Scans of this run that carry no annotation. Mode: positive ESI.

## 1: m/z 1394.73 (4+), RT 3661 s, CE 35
strong (>30%): 1374.50 1378.25 1379.03
medium (5-30%): 812.79 844.85 1045.54 1319.91 1322.32 1334.45 1343.58 1370.27 1446.17 1486.32 1523.11 1545.15 1566.89 1579.83 1599.64 1611.20 1637.77 1638.71 1945.16

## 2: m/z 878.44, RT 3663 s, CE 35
strong (>30%): 765.56 850.57 860.45 861.50
medium (5-30%): 551.10 579.43 650.31 651.30 664.44 666.51 692.15 741.19 748.61 761.41 762.70 763.61 764.91 779.54 833.55 843.54 849.56 859.51

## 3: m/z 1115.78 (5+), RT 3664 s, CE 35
strong (>30%): 1099.05 1100.04 1103.47 1200.30 1229.12 1257.27
medium (5-30%): 943.53 959.31 964.29 1053.97 1056.10 1175.88 1183.97 1201.03 1212.75 1258.15 1266.54 1286.55 1297.15 1343.12 1343.92 1446.51

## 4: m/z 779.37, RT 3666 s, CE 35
strong (>30%): 664.32 666.29 751.31 761.32 762.52
medium (5-30%): 437.47 480.37 534.33 551.30 591.40 619.61 647.50 648.73 658.27 665.33 690.32 707.48 733.39 734.47 743.61 744.38 760.28

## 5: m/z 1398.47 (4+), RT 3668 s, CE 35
strong (>30%): 1111.55 1324.30 1343.57 1344.55 1379.36 1380.43 1382.98 1454.04 1491.83 1534.87 1566.62 1572.54 1580.22 1605.15 1606.28 1644.14 1830.12
medium (5-30%): 1334.82 1347.55 1454.75 1599.72 1638.36

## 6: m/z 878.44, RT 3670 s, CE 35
strong (>30%): 765.46 850.64 859.73 860.51 861.51
medium (5-30%): 551.58 649.41 650.52 664.35 666.37 692.45 747.33 749.42 761.44 762.32 763.51 764.72 779.45 833.57 834.55 843.33 849.97

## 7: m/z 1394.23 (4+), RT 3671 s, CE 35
strong (>30%): 1378.91
medium (5-30%): 959.48 1045.82 1319.73 1334.34 1343.62 1374.38 1375.01 1376.81 1446.09 1464.60 1527.39 1528.90 1545.08 1566.87 1573.06 1599.66 1600.33 1638.11 1675.68 1829.67 1945.46

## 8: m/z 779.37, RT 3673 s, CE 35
strong (>30%): 551.27 664.35 666.37 751.54 761.35 762.39
medium (5-30%): 252.20 437.42 480.22 534.19 552.27 609.50 619.30 620.41 646.11 647.36 665.64 733.44 734.35 735.37 744.41 760.22

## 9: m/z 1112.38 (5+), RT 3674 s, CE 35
strong (>30%): 879.49 932.58 959.24 992.69 1036.06 1045.60 1052.94 1094.51 1171.32 1192.19 1201.47 1216.92 1224.63 1225.36 1277.43 1281.85 1289.10 1335.47 1343.55 1437.23 1437.94 1481.45

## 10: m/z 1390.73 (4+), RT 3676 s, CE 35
strong (>30%): 951.50 1343.29 1344.27 1374.63 1437.51 1505.88 1561.38 1562.48 1594.50 1632.76
medium (5-30%): 878.47 1316.41 1438.32 1439.33 1480.59 1497.65 1556.29 1566.84 1595.41 1614.22 1672.91 1708.68

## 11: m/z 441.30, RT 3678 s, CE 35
strong (>30%): 423.06
medium (5-30%): 309.25 314.97 326.24 328.15 339.24 367.07 369.04 370.27 373.23 381.01 382.60 383.21 393.14 394.97 396.59 397.38 399.87 413.08 421.13 422.25 424.00

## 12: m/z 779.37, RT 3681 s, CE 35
strong (>30%): 480.21 551.31 751.37 760.77 761.56 762.44
medium (5-30%): 437.30 523.37 534.30 591.50 636.37 647.45 648.53 649.54 664.32 665.90 666.60 732.95 734.31 736.85 744.41 758.87

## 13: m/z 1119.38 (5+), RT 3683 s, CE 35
strong (>30%): 933.06 967.07 1049.68 1059.25 1093.37 1096.84 1100.79 1155.63 1165.78 1179.11 1179.99 1200.18 1201.70 1204.61 1217.47 1233.28 1261.47 1289.73 1326.31 1343.31 1344.45 1453.82

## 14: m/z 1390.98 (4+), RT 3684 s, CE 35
strong (>30%): 932.52 1201.87 1370.23 1371.76 1375.27 1437.66 1480.36 1561.58 1588.67 1594.70 1632.75
medium (5-30%): 1274.69 1311.72 1365.72 1469.56 1481.06 1500.13 1505.52 1523.81 1633.73 1702.63 1767.69

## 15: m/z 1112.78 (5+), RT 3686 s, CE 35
strong (>30%): 954.02 958.81 998.62 1045.59 1049.02 1052.87 1056.09 1089.94 1092.50 1094.02 1094.91 1171.53 1191.53 1201.99 1209.45 1224.41 1225.28 1253.31 1277.43 1296.63 1343.58 1437.95

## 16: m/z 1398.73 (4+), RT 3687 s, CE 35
strong (>30%): 967.12 1202.73 1324.32 1335.25 1343.22 1378.17 1380.36 1453.66 1491.18 1516.26 1571.25 1572.24 1605.45 1719.27
medium (5-30%): 1257.82 1343.98 1352.43 1358.00 1366.43 1573.87 1643.41 1681.38

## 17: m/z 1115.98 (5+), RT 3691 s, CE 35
strong (>30%): 964.12 1099.63 1103.11 1159.65 1171.19 1234.94 1257.17 1285.42 1343.50
medium (5-30%): 943.00 958.52 1045.60 1056.25 1097.13 1097.75 1103.82 1213.10 1220.49 1228.46 1229.24 1258.01 1334.96

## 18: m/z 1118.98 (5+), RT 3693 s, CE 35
strong (>30%): 1059.45 1081.47 1100.48 1179.29 1261.24 1385.57 1453.49
medium (5-30%): 958.36 967.06 967.93 1045.49 1072.41 1096.39 1098.22 1200.36 1202.49 1223.40 1232.37 1289.38 1346.15 1348.35 1404.58

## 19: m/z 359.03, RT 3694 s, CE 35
strong (>30%): 341.00
medium (5-30%): 212.11 269.05 270.01 315.09 317.69 322.97 326.94 331.16 340.29 342.14 358.69
weak (<5%): 244.78 268.14 270.99 284.95 305.21 311.17 313.14 314.38 330.21 349.66

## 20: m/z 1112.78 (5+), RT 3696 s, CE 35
strong (>30%): 959.36 1053.32 1066.66 1068.47 1094.64 1099.58 1166.57 1171.70 1192.13 1195.76 1196.73 1201.86 1224.81 1248.90 1251.62 1253.24 1281.46 1332.30 1335.34
medium (5-30%): 837.13 1266.21 1343.75

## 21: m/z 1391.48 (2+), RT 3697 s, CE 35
strong (>30%): 1305.96 1316.41 1343.48 1372.88 1373.85 1375.09 1437.95 1498.54 1561.46 1562.39 1594.78 1633.68
medium (5-30%): 951.91 1120.38 1257.71 1282.38 1344.35 1377.85 1480.72 1530.98 1556.21 1687.48

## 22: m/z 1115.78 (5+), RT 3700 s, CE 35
strong (>30%): 1097.58 1099.73 1100.33 1103.24 1103.90 1228.89
medium (5-30%): 1056.05 1056.77 1069.55 1096.36 1098.57 1159.78 1178.35 1184.29 1199.95 1224.61 1229.71 1235.39 1286.04 1325.04 1334.61 1344.32

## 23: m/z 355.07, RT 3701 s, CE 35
strong (>30%): 266.99
medium (5-30%): 284.89 336.96 339.10
weak (<5%): 268.98 308.89 310.91 313.60 336.29 338.04

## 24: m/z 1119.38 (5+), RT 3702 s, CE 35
strong (>30%): 967.96 969.30 982.44 1056.59 1059.16 1072.63 1081.96 1083.07 1096.77 1100.30 1100.96 1151.39 1174.93 1176.68 1179.29 1200.09 1204.00 1233.02 1257.08 1261.28 1343.59 1453.90

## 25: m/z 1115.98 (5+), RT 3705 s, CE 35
strong (>30%): 1099.45 1103.30 1228.53
medium (5-30%): 964.03 1043.82 1069.77 1095.44 1096.46 1097.37 1098.34 1100.26 1184.26 1201.89 1209.05 1220.42 1224.68 1256.98 1269.59 1320.19 1334.68 1343.24 1413.88

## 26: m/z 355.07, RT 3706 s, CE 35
strong (>30%): 266.93
medium (5-30%): 284.95 336.98
weak (<5%): 310.82 313.80 326.89 336.35 339.21 354.97

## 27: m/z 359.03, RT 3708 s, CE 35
strong (>30%): 341.07
medium (5-30%): 211.98 269.26 270.07 317.90 340.34 358.87
weak (<5%): 268.23 287.21 299.62 314.46 315.07 317.08 322.91 323.80 326.98 330.53 331.17 331.90 338.60 342.20 343.05

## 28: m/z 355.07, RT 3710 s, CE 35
strong (>30%): 267.01 336.87
medium (5-30%): 284.91 339.05
weak (<5%): 311.04 313.84 337.77 355.11

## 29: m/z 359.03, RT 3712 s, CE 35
strong (>30%): 340.90
medium (5-30%): 317.79 338.95
weak (<5%): 212.14 268.97 270.10 287.22 304.88 314.41 315.17 318.91 323.17 327.05 330.95 342.09 342.89 358.90

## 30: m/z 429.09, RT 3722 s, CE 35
strong (>30%): 341.06 410.73
medium (5-30%): 358.22 374.90 382.95 384.91 387.36 388.13 393.03 400.95 411.73 428.78
weak (<5%): 334.82 342.85 358.93 369.04 372.89 391.00 391.99 398.40 400.07 408.85

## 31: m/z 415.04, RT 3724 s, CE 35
strong (>30%): 327.01 396.85
medium (5-30%): 345.05 370.82 373.81 378.68 387.15 395.07 396.23 397.87 399.11 414.85
weak (<5%): 320.91 328.97 342.94 344.37 347.01 368.91 374.78 388.55

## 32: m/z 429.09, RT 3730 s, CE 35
strong (>30%): 341.08 410.83
medium (5-30%): 358.47 374.26 374.96 385.00 387.84 390.73 392.92 408.93 410.17 412.00 428.80
weak (<5%): 302.97 357.32 382.75 392.04

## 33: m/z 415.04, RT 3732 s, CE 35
strong (>30%): 326.99 396.80
medium (5-30%): 344.53 371.03 371.89 373.82 378.75 397.87 399.01 415.00
weak (<5%): 286.91 320.64 355.08 356.87 368.87 373.01 376.79 377.72 379.65 391.61 394.86

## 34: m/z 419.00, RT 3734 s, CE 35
strong (>30%): 400.92
medium (5-30%): 372.98 375.03 377.85 382.88 400.23 402.00 403.05 418.84
weak (<5%): 324.78 328.93 330.02 348.23 374.23 376.90 380.78 397.96 398.97

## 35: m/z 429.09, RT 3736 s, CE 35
strong (>30%): 341.07 410.84
medium (5-30%): 358.51 374.80 385.06 387.79 392.83 410.22 411.90 428.72
weak (<5%): 332.99 334.93 356.18 357.08 366.63 382.79 390.58 400.91 402.00 403.16 405.70 408.95

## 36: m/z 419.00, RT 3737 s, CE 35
strong (>30%): 400.90
medium (5-30%): 330.15 377.89 382.65 401.84 403.09 418.84
weak (<5%): 324.82 373.95 375.00 380.72 383.77

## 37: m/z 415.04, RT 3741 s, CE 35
strong (>30%): 327.05 396.78
medium (5-30%): 344.83 373.62 378.89 379.83 397.84 414.82
weak (<5%): 344.01 354.90 355.86 368.90 371.85 376.86 377.80 386.95 388.01 395.14 399.10 405.07

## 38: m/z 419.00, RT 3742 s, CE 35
strong (>30%): 400.94
medium (5-30%): 324.72 382.65 383.90 400.25 401.84 403.12 418.81
weak (<5%): 328.43 330.04 355.80 372.90 374.30 375.07 377.82 381.08 392.21

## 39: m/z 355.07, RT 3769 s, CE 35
strong (>30%): 266.98 336.84
medium (5-30%): 284.98 339.05
weak (<5%): 337.93 354.68

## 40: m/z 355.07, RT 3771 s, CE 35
strong (>30%): 267.02
medium (5-30%): 284.96 336.81 338.92
weak (<5%): 326.95 337.77 354.80

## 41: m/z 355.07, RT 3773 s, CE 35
strong (>30%): 267.02 336.81
medium (5-30%): 284.90
weak (<5%): 310.85 314.00 318.98 337.88 339.06 354.85

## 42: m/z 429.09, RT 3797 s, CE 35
strong (>30%): 341.00 410.82
medium (5-30%): 358.21 358.98 374.70 392.89 411.86
weak (<5%): 319.08 357.25 366.97 382.91 383.63 385.03 385.87 387.87 390.90 392.17 393.73 400.88 401.95 408.89

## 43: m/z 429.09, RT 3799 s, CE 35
strong (>30%): 341.00 410.79
medium (5-30%): 358.89 392.92 400.90 408.88 411.82 412.96 428.81
weak (<5%): 318.70 334.99 356.71 358.11 374.87 382.52 383.28 384.93 387.91 390.72 392.05 394.89 401.89

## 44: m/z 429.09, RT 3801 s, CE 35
strong (>30%): 341.05 410.80
medium (5-30%): 357.98 358.77 374.86 382.83 392.90 400.80 410.15 411.85 428.77
weak (<5%): 334.96 384.86 385.91 387.77 391.00 392.28 393.92 401.81 405.63 408.98 412.70

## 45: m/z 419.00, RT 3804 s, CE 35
strong (>30%): 400.95
medium (5-30%): 382.87 390.96 400.34 402.06 403.09 418.78
weak (<5%): 324.91 328.18 329.19 330.04 374.99 377.90 380.94 398.87

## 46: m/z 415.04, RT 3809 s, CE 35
strong (>30%): 327.04 396.82
medium (5-30%): 344.89 370.76 378.90 394.81 396.14 397.75 398.99 414.96
weak (<5%): 320.92 328.77 344.14 368.99 373.86 376.85 386.90

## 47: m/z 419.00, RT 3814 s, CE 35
strong (>30%): 400.90
medium (5-30%): 401.89 402.90 418.67
weak (<5%): 324.88 328.86 329.87 330.97 372.87 374.47 375.33 377.89 382.72 383.84 390.76 398.78

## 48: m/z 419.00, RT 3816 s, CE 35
strong (>30%): 400.83
medium (5-30%): 401.93 402.98 418.78
weak (<5%): 328.98 330.18 362.83 373.04 374.81 377.86 380.80 382.87 383.76 390.80 398.88

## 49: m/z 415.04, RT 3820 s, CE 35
strong (>30%): 327.02 396.80
medium (5-30%): 344.76 370.91 378.94 397.72 414.65
weak (<5%): 344.03 356.44 371.95 374.09 376.90 386.89 387.77 394.61 399.09

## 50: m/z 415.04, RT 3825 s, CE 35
strong (>30%): 326.94 396.82
medium (5-30%): 344.81 374.01 378.84 397.95 398.97 414.76
weak (<5%): 320.90 327.55 353.41 354.74 358.88 368.99 370.91 371.78 373.40 376.95 386.78 387.72 394.86

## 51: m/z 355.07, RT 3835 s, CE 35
strong (>30%): 267.02
medium (5-30%): 284.94 336.93
weak (<5%): 337.92 339.07 354.77

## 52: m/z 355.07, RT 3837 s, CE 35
strong (>30%): 267.00 336.86
medium (5-30%): 285.01
weak (<5%): 318.85 339.06 354.79

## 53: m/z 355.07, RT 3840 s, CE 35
strong (>30%): 266.99 336.82
medium (5-30%): 284.88 339.05
weak (<5%): 269.03 354.84

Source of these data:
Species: Homo sapiens
Acquired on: Thermo LTQ XL
Method: gel loaded with 175ug_Peptide
Treatment: exercise on treadmill
Fraction: gel slice 10
Material: sweat
Run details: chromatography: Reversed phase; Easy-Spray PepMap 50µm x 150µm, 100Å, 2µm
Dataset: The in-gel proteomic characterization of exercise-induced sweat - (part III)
